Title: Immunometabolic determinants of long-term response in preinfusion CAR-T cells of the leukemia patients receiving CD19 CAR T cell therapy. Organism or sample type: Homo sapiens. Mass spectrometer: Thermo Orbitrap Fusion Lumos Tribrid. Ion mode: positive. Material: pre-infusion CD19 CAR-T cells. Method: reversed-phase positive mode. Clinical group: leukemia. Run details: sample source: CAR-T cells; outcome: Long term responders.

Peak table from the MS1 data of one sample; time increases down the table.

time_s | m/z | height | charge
505 | 139.9878 | 1.4e6 | -
505 | 111.0201 | 1.1e6 | -
505 | 354.2852 | 2.4e5 | -
505 | 124.0523 | 9.3e5 | -
505 | 141.9586 | 7.5e5 | -
505 | 367.2457 | 2.9e5 | -
505 | 376.2595 | 1.6e5 | -
506 | 922.5369 | 5.1e5 | 1
506 | 358.3681 | 4.7e5 | 1
507 | 353.2508 | 3.1e5 | -
507 | 327.2532 | 2.3e5 | -
507 | 244.2272 | 1.7e5 | -
508 | 113.9636 | 1.0e6 | -
508 | 178.2851 | 9.0e5 | -
508 | 123.0552 | 8.5e5 | -
508 | 368.3524 | 5.3e5 | -
508 | 453.1676 | 2.9e5 | -
508 | 502.2935 | 2.7e5 | 1
508 | 417.2181 | 2.4e5 | -
508 | 202.0887 | 2.3e5 | -
508 | 341.2143 | 2.1e5 | -
508 | 115.9640 | 2.1e5 | -
508 | 202.0879 | 2.0e5 | -
508 | 335.2402 | 1.6e5 | -
508 | 223.9885 | 3.5e5 | -
508 | 385.3468 | 2.0e5 | -
508 | 432.2382 | 1.8e5 | -
508 | 460.2697 | 1.6e5 | -
509 | 295.2270 | 6.4e5 | -
509 | 402.3733 | 1.8e5 | -
509 | 111.0201 | 9.7e5 | -
509 | 200.2010 | 9.1e5 | 1
509 | 178.2829 | 4.5e5 | -
510 | 141.9833 | 6.1e5 | -
510 | 477.1803 | 2.1e5 | -
510 | 226.9516 | 2.1e5 | -
510 | 124.0523 | 9.6e5 | -
510 | 355.2300 | 2.3e5 | -
511 | 293.1748 | 2.1e5 | -
511 | 422.7713 | 3.3e5 | 2
512 | 526.2931 | 9.3e5 | 1
512 | 734.5287 | 2.6e5 | 1
512 | 601.3225 | 2.5e5 | -
512 | 385.2741 | 2.1e5 | -
512 | 404.3889 | 1.6e5 | -
512 | 219.1955 | 2.5e5 | -
512 | 623.3043 | 1.8e5 | -
513 | 690.5002 | 3.8e5 | 1
514 | 186.9563 | 1.9e5 | -
514 | 369.1827 | 1.0e6 | 1
514 | 313.1202 | 2.1e5 | -
514 | 386.2093 | 1.9e5 | -
515 | 524.3714 | 1.5e6 | -
515 | 124.0869 | 1.2e6 | -
515 | 602.4479 | 1.2e6 | 1
515 | 139.9877 | 1.0e6 | -
515 | 646.4741 | 7.0e5 | 1
515 | 325.2011 | 5.0e5 | -
515 | 430.3893 | 4.8e5 | -
515 | 540.3691 | 1.8e5 | 3
515 | 209.1172 | 1.6e5 | -
515 | 361.2739 | 4.7e5 | 1
515 | 435.7790 | 3.6e5 | 2
515 | 524.2750 | 2.6e5 | -
516 | 750.4637 | 1.1e6 | 1
516 | 558.4214 | 1.1e6 | 1
516 | 755.4191 | 3.7e5 | 1
516 | 525.6940 | 2.1e5 | 3
517 | 514.3952 | 1.2e6 | 1
517 | 428.3736 | 6.6e5 | 1
517 | 496.3419 | 4.4e5 | 3
517 | 111.0916 | 3.3e5 | -
517 | 735.4981 | 3.3e5 | 2
517 | 511.0185 | 2.6e5 | 3
517 | 757.5121 | 1.6e5 | -
518 | 453.3423 | 1.9e5 | -
518 | 691.4718 | 9.7e5 | 2
518 | 713.4848 | 6.9e5 | 2
518 | 421.3328 | 6.4e5 | -
518 | 525.3747 | 4.3e5 | -
518 | 409.3160 | 3.7e5 | -
518 | 367.2459 | 3.1e5 | -
518 | 312.3627 | 2.8e5 | -
518 | 493.3347 | 2.7e5 | -
518 | 400.1673 | 2.2e5 | -
518 | 836.6142 | 2.0e5 | 1
518 | 140.0680 | 2.0e5 | -
518 | 546.3536 | 1.7e5 | -
518 | 481.6680 | 1.6e5 | -
519 | 382.3165 | 1.1e6 | 1
519 | 365.2894 | 5.8e5 | -
519 | 178.2825 | 4.6e5 | -
519 | 669.4589 | 8.8e5 | 2
519 | 321.2637 | 7.5e5 | 1
519 | 338.2903 | 5.3e5 | -
519 | 294.2641 | 2.3e5 | -
520 | 277.2374 | 4.7e5 | -
520 | 451.2305 | 3.8e5 | -
521 | 647.4456 | 1.2e6 | 2
521 | 936.5525 | 7.4e5 | 1
